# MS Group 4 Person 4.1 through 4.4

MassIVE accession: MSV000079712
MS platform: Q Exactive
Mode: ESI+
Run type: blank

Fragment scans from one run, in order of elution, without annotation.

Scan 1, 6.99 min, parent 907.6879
91.059 10
147.121 8
171.017 27
197.015 23
198.992 12
213.006 49
214.986 34
229.001 100
230.004 17
233.000 21
240.987 10
247.016 41
254.967 10
267.094 27
281.109 17
297.105 8
307.214 9
433.297 76
434.308 25
475.408 9
601.484 85
602.489 43

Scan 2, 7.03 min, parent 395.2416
85.066 4
85.078 5
174.992 9
189.008 6
204.189 5
303.233 16
331.182 8
333.179 5
349.196 13
349.240 24
350.244 8
395.240 100

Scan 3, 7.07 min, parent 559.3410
95.050 5
127.023 4
128.924 6
149.096 5
183.087 4
188.980 3
204.954 9
222.944 3
222.965 63
223.968 5
224.964 4
261.021 3
278.984 3
279.027 100
280.030 18
281.028 7
335.089 20
336.093 5

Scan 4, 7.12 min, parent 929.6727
85.916 2
87.045 2
91.928 3
92.101 3
97.129 3
117.093 3
199.065 3
435.843 3
548.506 3
670.641 3
929.671 100

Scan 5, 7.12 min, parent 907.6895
171.016 24
197.014 11
198.993 7
213.006 37
214.985 37
229.001 100
230.005 7
233.000 25
239.117 7
247.012 42
248.014 8
254.965 10
267.093 19
281.109 23
283.088 9
297.104 10
307.216 8
433.298 81
434.307 24
601.486 91
602.485 56
603.501 9

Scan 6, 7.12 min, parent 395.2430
85.077 4
95.087 4
110.072 4
112.088 2
116.973 3
173.012 5
174.991 6
177.007 5
189.007 5
198.850 3
303.234 12
331.181 6
349.198 8
349.240 29
350.244 6
395.241 100

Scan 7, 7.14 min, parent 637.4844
85.102 14
177.130 18
191.109 13
219.103 8
233.190 56
234.196 12
237.115 12
273.187 4
275.167 4
295.170 28
349.215 19
377.216 11
395.227 5
405.303 13
433.280 14
451.291 13
563.409 21
564.421 5
591.484 5
619.471 100
620.475 61
621.487 6

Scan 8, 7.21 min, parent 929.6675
78.073 2
87.045 2
117.093 2
148.830 2
269.828 2
306.716 2
308.948 2
641.916 2
881.516 2
929.672 100

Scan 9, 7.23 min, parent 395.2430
80.101 2
83.087 2
85.077 4
109.843 2
116.972 3
145.017 3
173.012 3
174.992 3
177.007 2
189.007 3
251.182 2
303.233 4
331.183 9
349.194 10
349.241 34
350.246 10
379.267 2
395.240 100

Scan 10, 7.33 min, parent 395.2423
85.049 2
85.077 3
110.072 2
112.088 3
116.973 2
134.098 2
153.903 2
173.013 3
174.992 3
177.007 3
189.008 4
206.120 3
255.064 2
303.235 12
331.180 7
349.194 12
349.241 37
350.204 2
350.244 13
395.241 100

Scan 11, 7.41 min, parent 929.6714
87.046 1
116.109 1
117.092 1
169.086 1
299.726 1
535.860 1
658.388 1
929.671 100

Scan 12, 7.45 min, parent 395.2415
90.977 21
112.088 5
127.128 3
158.966 18
164.084 4
206.118 19
286.073 3
303.232 6
349.195 5
349.241 35
350.245 11
379.319 4
395.241 100

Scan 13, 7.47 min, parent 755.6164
78.897 3
81.071 3
95.086 6
109.102 5
121.102 5
135.118 4
174.807 4
295.716 4
338.677 4
451.456 4
501.403 4
580.830 4
755.614 100

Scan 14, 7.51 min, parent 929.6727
248.894 1
372.155 1
874.110 1
929.671 100

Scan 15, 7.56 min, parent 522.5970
82.946 1
85.102 1
90.978 2
99.878 1
105.000 1
184.890 1
381.337 7
382.336 3
438.116 2
439.850 5
441.922 1
477.824 1
495.833 16
522.596 100

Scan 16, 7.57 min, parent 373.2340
90.977 62
327.192 7
327.226 100
328.231 26
373.236 22

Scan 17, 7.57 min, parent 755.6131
81.071 5
83.086 4
95.087 4
109.102 6
337.930 3
476.915 3
501.397 5
573.285 4
755.613 100

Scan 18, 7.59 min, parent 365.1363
90.978 11
108.860 5
110.073 18
112.088 11
129.988 6
184.891 6
199.017 6
202.111 6
235.779 6
303.236 6
319.228 6
365.136 100

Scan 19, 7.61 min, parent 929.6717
117.092 1
131.035 1
207.981 1
227.841 1
290.747 1
311.093 1
341.900 1
554.082 1
929.672 100

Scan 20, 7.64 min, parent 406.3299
89.061 4
90.977 4
137.967 4
151.098 4
151.883 4
264.979 4
329.129 5
349.894 4
360.324 74
361.333 20
406.329 100

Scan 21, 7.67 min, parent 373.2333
90.977 72
151.099 3
327.193 7
327.227 100
328.230 29
373.236 31

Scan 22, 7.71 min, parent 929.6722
154.806 1
180.914 1
314.815 1
584.533 1
929.670 100

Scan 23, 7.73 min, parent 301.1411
80.948 100
83.062 11
90.978 59
109.077 12
110.072 17
112.088 11
133.857 11
184.891 19
192.007 11

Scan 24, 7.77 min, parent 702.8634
90.977 43
158.964 48
226.951 100
227.954 5
294.939 7
362.926 20
430.913 6

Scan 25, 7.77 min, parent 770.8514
80.949 3
90.977 35
158.964 43
216.923 3
226.921 4
226.931 5
226.951 100
227.955 3
294.939 8
362.926 24
430.914 14

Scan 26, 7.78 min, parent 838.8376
80.949 10
90.977 41
158.964 40
216.926 10
226.931 5
226.951 100
294.944 9
296.868 4
362.926 24
430.913 18
432.850 7
498.907 3

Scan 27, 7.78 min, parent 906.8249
80.949 18
90.978 44
127.127 4
158.964 29
216.926 18
226.951 100
261.074 5
268.907 5
294.943 5
336.984 5
357.299 5
362.932 23
430.921 21
431.173 5

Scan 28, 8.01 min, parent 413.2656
78.958 4
175.985 4
301.147 27
413.265 100

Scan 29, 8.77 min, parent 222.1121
91.055 10
93.071 10
113.964 31
119.049 19
121.066 5
131.976 11
132.960 11
137.966 12
141.959 29
155.975 93
156.982 38
159.948 12
159.971 35
163.041 15
165.057 18
174.994 17
177.956 69
178.122 18
200.000 5
200.020 26
200.972 100
222.116 59

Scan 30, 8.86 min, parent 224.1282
90.978 17
93.071 19
113.964 36
114.949 6
117.981 4
121.066 14
131.976 16
132.960 19
137.966 14
141.960 18
155.975 100
156.984 31
159.971 36
165.057 25
174.996 15
177.956 62
178.959 7
184.970 26
192.913 4
200.972 95
201.976 17
224.131 59
